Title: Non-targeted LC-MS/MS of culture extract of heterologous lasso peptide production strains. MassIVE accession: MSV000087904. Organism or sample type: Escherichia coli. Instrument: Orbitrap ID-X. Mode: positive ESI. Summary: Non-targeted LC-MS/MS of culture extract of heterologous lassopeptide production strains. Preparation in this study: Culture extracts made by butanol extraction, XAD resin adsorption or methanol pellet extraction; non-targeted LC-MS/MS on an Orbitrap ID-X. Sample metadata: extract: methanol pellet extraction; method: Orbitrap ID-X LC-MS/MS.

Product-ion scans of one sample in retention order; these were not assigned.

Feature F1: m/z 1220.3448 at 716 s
peak_mz,Rel. Int. [%]
149.0443,27
167.0548,9
221.0842,11
223.0635,10
225.0426,15
227.0203,6
239.0954,8
268.9783,19
281.0512,30
282.0510,8
285.0096,53
286.0098,12
287.0068,12
299.0616,42
300.0623,12
301.0599,9
324.9874,7
341.0175,23
342.0168,11
343.0062,5
344.9751,8
355.0689,100
356.0700,47
357.0668,37
359.0277,56
360.0278,23
361.0266,16
371.1011,25
372.1039,9
373.0942,9
415.0366,8
429.0894,32
430.0894,19
431.0865,15
446.1184,5
559.5131,5

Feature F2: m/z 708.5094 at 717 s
peak_mz,Rel. Int. [%]
87.0451,6
89.0608,74
133.0878,50
177.1150,11
239.1536,4
283.1797,6
327.2070,52
383.1486,9
439.2112,32
495.2743,100
551.3391,60
607.4022,46
663.4659,38
708.5070,55

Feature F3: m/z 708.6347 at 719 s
peak_mz,Rel. Int. [%]
87.0450,4
89.0610,95
133.0881,62
177.1154,15
195.1265,6
283.1812,8
327.2076,67
383.1486,11
439.2127,37
495.2756,100
551.3397,63
607.4040,43
663.4664,36
708.6428,13

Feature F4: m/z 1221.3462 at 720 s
peak_mz,Rel. Int. [%]
149.0449,23
167.0555,9
221.0847,10
223.0643,10
225.0432,15
239.0953,6
268.9791,16
281.0523,23
282.0526,7
285.0107,50
286.0112,13
299.0627,48
300.0637,14
324.9880,6
341.0191,21
342.0198,8
342.9977,5
344.9764,4
355.0706,100
356.0713,41
359.0293,56
360.0297,22
371.1025,19
372.1027,10
415.0399,6
429.0910,30
430.0912,18
445.1227,8

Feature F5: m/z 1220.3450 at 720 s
peak_mz,Rel. Int. [%]
149.0448,16
167.0555,6
221.0846,8
223.0637,10
225.0429,14
227.0226,5
239.0946,6
268.9784,14
281.0516,22
285.0097,43
299.0619,42
324.9858,5
341.0175,21
342.9962,4
344.9758,4
355.0690,100
359.0277,53
371.1007,24
373.0807,5
415.0362,7
429.0883,35
445.1196,9
503.1039,4

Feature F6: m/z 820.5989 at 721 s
peak_mz,Rel. Int. [%]
89.0601,100
131.0706,5
133.0867,87
175.0973,5
177.1134,26
309.1940,6
535.4725,5
547.4736,4
549.4942,12
635.3899,29
820.6064,14

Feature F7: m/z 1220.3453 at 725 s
peak_mz,Rel. Int. [%]
149.0447,17
167.0551,6
221.0841,8
223.0634,9
225.0427,12
227.0216,5
239.0944,5
268.9782,15
281.0510,21
285.0096,45
299.0617,41
324.9869,5
341.0178,19
344.9755,6
355.0689,100
359.0276,53
371.1009,23
415.0363,7
429.0882,34
445.1194,8

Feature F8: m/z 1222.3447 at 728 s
peak_mz,Rel. Int. [%]
149.0445,25
167.0551,7
221.0843,10
223.0635,10
225.0428,15
227.0221,4
239.0947,7
268.9785,17
269.9790,5
281.0516,25
282.0522,7
285.0099,52
286.0103,15
287.0076,9
299.0620,48
300.0627,15
301.0601,11
324.9876,5
341.0183,20
342.0188,7
343.0131,6
344.9775,6
355.0697,100
356.0705,42
357.0677,31
359.0283,54
360.0286,22
361.0263,15
371.1015,23
372.1024,10
373.0957,9
415.0377,7
429.0893,25
430.0903,15
431.0877,14
445.1199,7

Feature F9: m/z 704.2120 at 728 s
peak_mz,Rel. Int. [%]
87.0453,12
89.0610,100
90.0644,13
91.0587,17
133.0880,62
134.0914,14
149.0473,6
167.0584,9
177.1150,11
178.1179,5
223.0678,20
224.0685,6
225.0658,6
268.9839,7
285.0156,19
287.0133,12
299.0685,26
300.0679,11
301.0660,17
355.0768,37
356.0775,22
357.0750,50
359.0350,25
360.0357,14
361.0337,29
371.1088,10
372.1093,6
373.1072,13
429.0981,10
430.0976,5
431.0970,18
447.1270,5
503.3166,6
504.3195,11
505.3207,12
563.5150,17

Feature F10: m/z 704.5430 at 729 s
peak_mz,Rel. Int. [%]
87.0452,10
89.0609,100
90.0643,19
131.0723,5
133.0879,52
134.0914,15
177.1152,10
357.0750,4
504.3202,10
505.3222,12
563.5140,19
704.5528,6

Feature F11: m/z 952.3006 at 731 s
peak_mz,Rel. Int. [%]
120.0705,5
137.9995,6
149.0458,8
167.0555,10
184.8245,6
211.0187,7
223.0640,9
225.0429,7
239.0945,10
285.0107,16
299.0630,35
355.0709,69
359.0294,50
371.1012,22
429.0921,24
433.0786,20
434.0778,13
467.1053,23
468.1064,18
541.1221,79
542.1233,100
542.2076,9
615.1432,19
616.1421,21

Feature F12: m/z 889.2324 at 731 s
peak_mz,Rel. Int. [%]
149.0444,46
167.0549,15
221.0842,49
225.0428,32
227.0220,10
239.0945,37
268.9785,15
281.0515,28
283.0307,4
285.0097,38
295.1038,6
299.0618,54
324.9870,8
341.0177,43
342.9960,7
344.9764,11
355.0694,96
359.0280,100
400.9843,7
415.0359,9
418.9946,18
429.0889,63
721.5063,7

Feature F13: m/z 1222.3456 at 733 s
peak_mz,Rel. Int. [%]
149.0442,23
167.0547,7
221.0840,10
223.0630,9
225.0424,13
227.0212,5
239.0949,7
268.9786,14
281.0511,22
282.0520,7
285.0097,46
286.0101,12
287.0078,8
299.0617,45
300.0623,13
301.0595,9
303.0211,4
324.9863,4
341.0179,21
342.0181,8
343.0132,6
344.9765,6
355.0695,100
356.0701,38
357.0678,28
359.0280,54
360.0282,20
361.0258,17
371.1013,23
372.1023,10
373.0944,7
415.0359,5
429.0893,30
430.0900,13
431.0884,12
445.1212,7

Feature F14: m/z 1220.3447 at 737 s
peak_mz,Rel. Int. [%]
149.0449,16
167.0555,6
221.0846,8
223.0638,8
225.0432,12
227.0222,5
239.0952,5
268.9787,14
281.0517,20
283.0310,4
285.0101,43
299.0623,40
324.9868,5
341.0182,19
344.9767,6
355.0699,100
359.0284,52
371.1016,22
415.0371,5
429.0893,34
445.1206,7

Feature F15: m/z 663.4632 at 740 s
peak_mz,Rel. Int. [%]
327.0784,2
383.1409,10
439.2035,25
495.2655,49
551.3280,21
607.3907,14
663.4642,100

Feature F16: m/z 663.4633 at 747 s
peak_mz,Rel. Int. [%]
327.0767,3
383.1402,11
439.2027,30
495.2647,59
551.3274,30
607.3902,17
663.4633,100

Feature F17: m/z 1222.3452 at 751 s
peak_mz,Rel. Int. [%]
149.0443,32
167.0547,11
221.0837,11
223.0633,11
225.0425,16
226.0429,7
239.0945,9
268.9784,18
269.9785,8
281.0509,26
282.0520,13
283.0487,7
285.0096,54
286.0101,28
287.0071,19
299.0617,53
300.0619,25
301.0597,16
341.0176,18
342.0183,14
343.0147,9
355.0694,100
356.0699,61
357.0672,50
358.0668,15
359.0279,54
360.0284,33
361.0258,25
362.0267,7
371.1011,27
372.1014,16
373.0932,8
429.0885,26
430.0898,22
431.0872,21
445.1191,7

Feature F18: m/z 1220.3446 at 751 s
peak_mz,Rel. Int. [%]
149.0444,18
167.0549,6
221.0841,9
223.0632,9
225.0424,13
227.0217,4
239.0943,5
268.9781,14
281.0509,22
285.0094,45
299.0615,43
324.9867,4
341.0171,19
344.9763,5
355.0687,100
359.0273,54
371.1005,22
415.0359,5
429.0880,35
445.1189,9

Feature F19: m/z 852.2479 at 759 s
peak_mz,Rel. Int. [%]
91.0573,14
149.0449,43
167.0558,15
221.0851,24
222.0858,5
223.0643,18
225.0432,20
227.0220,6
239.0962,13
240.0970,6
241.0940,4
268.9798,13
281.0520,26
285.0108,45
297.0818,6
299.0628,45
341.0193,15
344.9784,5
355.0710,100
355.1161,6
359.0293,42
371.1024,27
415.0384,9
417.0358,5
429.0918,26
445.1231,8
460.9529,18
461.9521,11
462.9510,23
476.0027,7
477.0031,8
480.9594,7
536.9729,5
550.0175,4
551.0218,17
639.0933,17

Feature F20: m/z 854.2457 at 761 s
peak_mz,Rel. Int. [%]
91.0570,21
100.0697,12
128.0878,15
133.0856,33
136.9213,19
148.0685,21
220.2307,23
223.0647,29
285.0096,29
286.0117,36
287.0096,23
299.0637,30
300.0632,38
301.0609,25
342.0186,26
355.0708,100
356.0714,93
357.0692,79
358.0692,37
359.0273,26
360.0324,25
361.0243,30
372.1010,26
373.1023,31
430.0917,33
431.0873,29
571.8040,24

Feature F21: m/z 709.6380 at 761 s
peak_mz,Rel. Int. [%]
81.0358,5
85.1024,6
87.0403,5
87.0453,13
89.0546,19
89.0615,100
90.0645,10
113.1340,6
117.0933,24
131.0726,6
133.0764,7
133.0886,53
134.0915,6
151.0991,6
177.1156,9
239.1533,8
327.2067,11
328.2154,10
384.1497,7
437.6573,5
439.2111,14
440.2174,18
470.6774,5
495.2786,34
496.2816,72
551.3434,13
552.3459,49
607.4022,10
608.4097,38
664.4732,29

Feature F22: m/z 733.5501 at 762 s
peak_mz,Rel. Int. [%]
87.0452,14
89.0609,100
90.0643,13
133.0879,57
134.0913,12
177.1152,11
221.1419,4
547.3433,7
548.3464,13

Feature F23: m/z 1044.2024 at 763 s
peak_mz,Rel. Int. [%]
149.0446,100
167.0552,38
221.0844,78
225.0430,30
227.0226,12
239.0951,59
281.0515,15
285.0102,11
299.0624,34
341.0171,7
344.9768,27
355.0698,17
359.0290,18
400.9863,14
415.0374,8
418.9963,37
460.9526,39
475.0035,15
478.9642,6
534.9708,40
549.0264,5
552.9806,5
594.9386,55
608.9893,31
612.9479,14
640.8521,9
654.9050,31
668.9565,25
683.0080,20
712.8918,5
728.9235,72
742.9752,53
760.9834,5
816.9933,57
831.0464,14
905.0624,21

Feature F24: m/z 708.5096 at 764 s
peak_mz,Rel. Int. [%]
85.1021,4
87.0453,7
89.0609,71
117.0927,15
133.0879,39
177.1149,7
239.1517,4
327.2076,13
383.1489,9
439.2124,37
495.2750,100
551.3394,60
607.4021,46
663.4659,35
708.5073,66

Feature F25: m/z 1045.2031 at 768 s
peak_mz,Rel. Int. [%]
149.0450,100
150.0454,13
167.0557,35
221.0851,70
222.0860,17
225.0436,32
226.9526,12
239.0957,46
240.0967,16
281.0526,14
299.0630,28
344.9770,16
345.9741,12
355.0710,14
359.0285,16
418.9979,20
419.9983,14
460.9541,28
461.9542,17
534.9730,24
535.9722,24
594.9385,21
595.9415,32
608.9892,20
609.9911,19
654.9089,14
655.9068,25
669.9575,18
684.0093,17
728.9262,29
729.9240,54
742.9724,18
743.9756,46
816.9958,14
817.9945,55
906.0671,28

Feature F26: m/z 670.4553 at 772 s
peak_mz,Rel. Int. [%]
87.0444,6
89.0602,32
124.1060,4
133.0868,17
186.0666,4
334.8600,5
670.4609,100

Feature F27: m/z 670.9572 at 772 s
peak_mz,Rel. Int. [%]
87.0440,6
89.0597,22
133.0860,15
339.0968,6
342.2270,6
606.1415,5
670.9595,100

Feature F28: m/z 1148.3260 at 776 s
peak_mz,Rel. Int. [%]
149.0461,23
167.0567,8
221.0862,12
225.0447,14
226.0449,9
239.0983,9
268.9803,13
281.0548,22
285.0125,45
286.0123,11
299.0645,40
300.0662,11
301.0617,9
341.0220,14
343.0157,11
355.0735,100
356.0743,37
357.0725,28
359.0319,47
360.0312,20
361.0305,12
371.1048,17
429.0929,33
430.0933,16
431.0931,16

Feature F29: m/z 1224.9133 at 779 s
peak_mz,Rel. Int. [%]
113.0604,5
113.1338,4
117.0916,27
127.0764,6
131.0710,12
133.0867,100
143.1458,5
151.1498,7
175.0970,13
177.1133,31
215.1292,12
221.1396,18
245.2120,11
259.1714,39
283.1771,8
285.0117,10
287.0116,10
299.0632,10
301.0613,8
309.1924,9
355.0738,18
356.0721,14
357.0718,16
359.0281,9
360.0341,9
361.0275,11
411.8928,7
665.5409,7
835.5369,7
869.5845,8
1224.9247,61

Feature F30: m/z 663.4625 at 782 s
peak_mz,Rel. Int. [%]
327.0785,3
383.1404,11
439.2031,33
495.2651,64
551.3277,32
607.3904,15
663.4634,100

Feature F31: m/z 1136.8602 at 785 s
peak_mz,Rel. Int. [%]
109.0652,4
109.1016,7
113.0602,5
113.1330,4
117.0918,26
127.0759,7
131.0712,14
133.0868,100
135.1024,4
149.0808,7
151.1490,9
161.1181,4
175.0983,8
177.1135,32
215.1299,8
221.1401,17
239.1498,7
245.2136,11
283.1776,5
309.1926,6
1119.8455,9
1136.8702,54

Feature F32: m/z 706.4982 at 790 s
peak_mz,Rel. Int. [%]
383.1486,9
439.2119,38
495.2746,100
551.3392,60
607.4029,46
663.4661,34

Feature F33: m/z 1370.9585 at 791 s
peak_mz,Rel. Int. [%]
383.1407,8
439.2036,29
440.2066,12
495.2652,100
496.2681,53
551.3278,68
552.3309,45
607.3905,61
608.3938,50
663.4525,89
664.4558,84
708.5098,14
709.5128,15

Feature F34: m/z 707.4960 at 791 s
peak_mz,Rel. Int. [%]
383.1486,5
384.1521,5
439.2118,21
440.2152,21
495.2751,36
496.2784,70
551.3394,16
552.3427,40
607.4037,9
608.4060,39
663.4695,4
664.4702,28
707.5041,100

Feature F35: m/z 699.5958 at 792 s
peak_mz,Rel. Int. [%]
83.0866,7
85.1023,10
89.0067,6
97.1025,10
105.0019,100
111.1184,5
429.3119,14
699.6011,5

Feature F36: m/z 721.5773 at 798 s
peak_mz,Rel. Int. [%]
89.0609,69
133.0879,51
177.1153,9
283.1806,6
327.2074,50
347.2983,5
348.3025,6
397.2825,100
398.2861,94
415.2305,5

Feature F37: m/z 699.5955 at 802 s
peak_mz,Rel. Int. [%]
83.0866,6
85.1023,9
89.0066,6
97.1025,10
105.0019,100
111.1184,5
429.3120,14
699.5980,5

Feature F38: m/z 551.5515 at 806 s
peak_mz,Rel. Int. [%]
268.2646,6
281.2963,9
282.2805,96
295.3120,100
296.2962,89
299.3064,10
313.3227,66
551.5504,11

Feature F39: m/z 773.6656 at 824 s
peak_mz,Rel. Int. [%]
91.0570,6
149.0446,9
223.0636,13
225.0429,9
268.9786,12
281.0516,17
285.0100,34
297.0826,6
299.0621,33
341.0183,15
355.0701,100
359.0287,35
371.1016,30
429.0897,22
445.1205,9
773.6614,19

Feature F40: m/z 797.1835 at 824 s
peak_mz,Rel. Int. [%]
89.0602,22
95.0853,4
114.9984,6
133.0865,21
198.9395,7
357.9834,8
370.6995,7
415.2562,12
430.1110,8
523.4617,9
595.0676,8
797.1895,100

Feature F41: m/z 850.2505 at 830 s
peak_mz,Rel. Int. [%]
91.0570,11
149.0446,17
167.0551,6
221.0841,5
223.0636,21
224.0646,8
225.0431,12
226.0434,5
239.0948,4
268.9790,12
269.9792,6
281.0516,23
282.0526,10
285.0103,45
286.0106,20
297.0835,7
299.0623,40
300.0628,22
341.0183,15
342.0186,10
355.0702,100
356.0707,81
359.0287,40
360.0290,26
371.1017,28
372.1027,22
373.0817,4
429.0896,18
430.0902,24
445.1206,7
446.1216,7

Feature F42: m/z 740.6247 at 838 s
peak_mz,Rel. Int. [%]
83.0502,5
87.0452,16
89.0609,100
95.0868,14
101.0611,14
109.1027,6
113.1341,8
117.0927,8
119.0719,6
131.0723,7
133.0879,77
149.0831,8
151.1505,12
171.1044,5
175.0993,4
177.1151,12
195.1259,6
215.1320,4
221.1423,12
239.1532,25
245.2158,7
313.1917,7
351.2805,11
425.3200,9
499.3567,10
537.4454,5
611.4843,11
723.6109,7
